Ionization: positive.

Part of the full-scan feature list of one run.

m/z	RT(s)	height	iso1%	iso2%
556.434	750	1.7e1	-	-
142.991	750	1.3e1	-	-
101.072	751	1.6e1	-	-
110.016	751	2.9e1	-	-
130.969	751	1.7e1	-	-
100.510	752	3.6e1	-	-
158.004	752	2.0e1	-	-
153.959	752	1.0e1	-	-
401.291	752	8.1e0	-	-
110.516	752	7.1e0	-	-
158.964	753	4.5e1	-	-
117.957	753	1.4e1	-	-
182.965	753	3.3e1	-	-
223.989	753	1.8e1	-	-
272.902	753	8.1e0	-	-
241.882	754	1.4e1	-	-
130.006	754	7.5e0	-	-
165.989	754	1.8e1	-	-
517.355	754	1.5e1	-	-
112.967	754	7.1e0	-	-
186.973	755	3.7e1	-	-
143.961	755	3.5e1	-	-
125.963	756	1.0e1	-	-
155.974	756	8.1e0	-	-
178.992	756	8.1e0	-	-
154.985	756	1.8e1	-	-
517.365	756	9.1e0	-	-
128.948	757	1.5e1	-	-
276.049	757	7.1e0	-	-
100.010	757	1.2e1	-	-
112.958	760	1.2e1	-	-
101.508	760	8.1e0	-	-
113.012	760	2.1e1	-	-
154.999	760	1.1e1	-	-
141.958	761	4.3e1	-	-
241.885	761	2.6e1	-	-
128.952	761	1.8e1	-	-
137.963	761	1.3e1	-	-
100.014	761	1.5e1	-	-
101.504	761	9.1e0	-	-
138.983	761	8.1e0	-	-
468.381	762	2.3e1	-	-
245.879	762	1.5e1	-	-
452.395	762	9.1e0	-	-
113.963	762	3.3e1	-	-
182.961	763	2.7e1	-	-
112.517	763	2.6e1	-	-
137.969	763	2.1e1	-	-
101.013	763	8.1e0	-	-
130.010	763	7.6e0	-	-
117.960	764	1.1e1	-	-
159.966	764	8.1e0	-	-
184.984	764	3.9e1	-	-
130.965	764	1.1e1	-	-
102.088	764	8.1e0	-	-
142.989	765	1.9e1	-	-
223.986	765	1.7e1	-	-
182.188	765	9.8e0	-	-
140.952	765	9.7e0	-	-
113.016	766	2.7e1	-	-
145.950	766	2.0e1	-	-
101.073	766	1.6e1	-	-
424.370	766	1.4e1	-	-
158.962	766	3.7e1	-	-
101.065	766	1.1e1	-	-
139.988	767	5.5e1	-	-
424.358	767	2.1e1	-	-
100.011	768	2.0e1	-	-
512.416	768	1.2e1	-	-
143.962	768	3.7e1	-	-
178.990	768	1.2e1	-	-
429.313	769	3.7e1	-	-
113.966	769	3.4e1	-	-
140.996	769	3.3e1	-	-
241.890	769	2.3e1	-	-
113.966	770	3.4e1	-	-
137.963	770	1.5e1	-	-
158.006	770	1.8e1	-	-
407.332	771	1.6e1	-	-
117.958	771	1.2e1	-	-
101.006	771	8.9e0	-	-
114.014	772	1.2e1	-	-
241.881	772	2.6e1	-	-
114.970	772	7.1e0	-	-
112.514	774	2.6e1	-	-
140.956	774	1.1e1	-	-
130.007	774	9.1e0	-	-
158.964	775	3.4e1	-	-
101.505	775	1.0e1	-	-
101.008	775	1.0e1	-	-
141.988	776	2.2e1	-	-
101.510	776	1.2e1	-	-
140.992	777	2.9e1	-	-
380.332	777	8.3e0	-	-
241.888	777	2.3e1	-	-
145.956	778	1.9e1	-	-
140.998	779	2.9e1	-	-
113.966	779	2.6e1	-	-
408.361	779	2.3e1	-	-
531.267	779	1.6e1	-	-
125.968	779	9.1e0	-	-
184.984	780	4.1e1	-	-
142.987	780	1.8e1	-	-
130.965	780	1.0e1	-	-
128.947	780	8.5e0	-	-
154.970	780	1.7e1	-	-
153.961	780	1.5e1	-	-
158.964	781	3.2e1	-	-
154.968	781	1.8e1	-	-
245.880	781	1.4e1	-	-
101.011	781	9.1e0	-	-
140.950	781	8.8e0	-	-
115.965	782	3.1e1	-	-
113.014	783	3.5e1	-	-
101.070	783	1.5e1	-	-
156.991	783	1.1e1	-	-
114.015	783	9.1e0	-	-
614.501	783	7.1e0	-	-
128.953	783	1.3e1	-	-
117.961	783	1.3e1	-	-
140.994	784	3.4e1	-	-
182.967	784	3.3e1	-	-
243.888	784	2.9e1	-	-
408.364	784	1.1e1	-	-
284.914	784	1.6e1	-	-
130.004	784	8.1e0	-	-
256.911	785	1.0e1	-	-
145.957	785	1.5e1	-	-
341.264	785	1.1e1	-	-
178.991	785	8.1e0	-	-
184.986	786	5.7e1	-	-
140.957	786	1.2e1	-	-
319.276	786	9.1e0	-	-
243.884	787	2.5e1	-	-
137.964	787	1.2e1	-	-
114.013	787	1.1e1	-	-
138.968	787	1.0e1	-	-
124.960	787	7.8e0	-	-
113.964	787	4.1e1	-	-
141.958	788	3.4e1	-	-
182.963	788	3.3e1	-	-
125.971	788	1.1e1	-	-
112.977	789	7.8e0	-	-
110.518	789	7.1e0	-	-
186.976	790	3.7e1	-	-
143.961	790	5.0e1	-	-
142.991	790	1.8e1	-	-
101.070	790	1.4e1	-	-
112.964	790	7.1e0	-	-
158.963	791	3.0e1	-	-
385.281	791	1.0e1	-	-
258.896	792	1.0e1	-	-
532.382	793	9.1e0	-	-
182.187	793	7.1e0	-	-
137.961	793	8.5e0	-	-
115.965	795	3.4e1	-	-
101.071	795	1.5e1	-	-
100.963	795	1.1e1	-	-
143.959	796	4.6e1	-	-
156.990	796	1.6e1	-	-
570.456	796	9.1e0	-	-
241.889	797	2.3e1	-	-
128.951	797	9.1e0	-	-
149.026	797	8.1e0	-	-
408.367	798	1.0e1	-	-
144.973	798	8.1e0	-	-
258.901	798	7.1e0	-	-
243.882	799	3.9e1	-	-
114.008	799	8.1e0	-	-
101.072	801	2.2e1	-	-
337.275	801	2.3e1	-	-
245.884	801	1.9e1	-	-
125.967	801	1.3e1	-	-
101.505	801	1.1e1	-	-
158.002	801	1.0e1	-	-
130.965	801	8.7e0	-	-
113.966	802	2.4e1	-	-
156.995	802	1.8e1	-	-
117.959	802	1.4e1	-	-
114.020	802	1.1e1	-	-
100.958	802	7.1e0	-	-
110.018	802	2.7e1	-	-
141.954	802	2.0e1	-	-
178.993	802	9.1e0	-	-
140.997	803	3.7e1	-	-
100.007	803	1.2e1	-	-
424.367	803	8.1e0	-	-
258.906	803	8.1e0	-	-
115.966	804	3.8e1	-	-
140.951	805	1.2e1	-	-
146.985	805	7.1e0	-	-
115.965	806	3.4e1	-	-
158.001	806	9.1e0	-	-
143.959	807	5.0e1	-	-
137.962	807	1.7e1	-	-
284.908	807	1.6e1	-	-
145.957	808	2.2e1	-	-
140.958	808	1.4e1	-	-
245.878	809	1.6e1	-	-
158.006	809	1.4e1	-	-
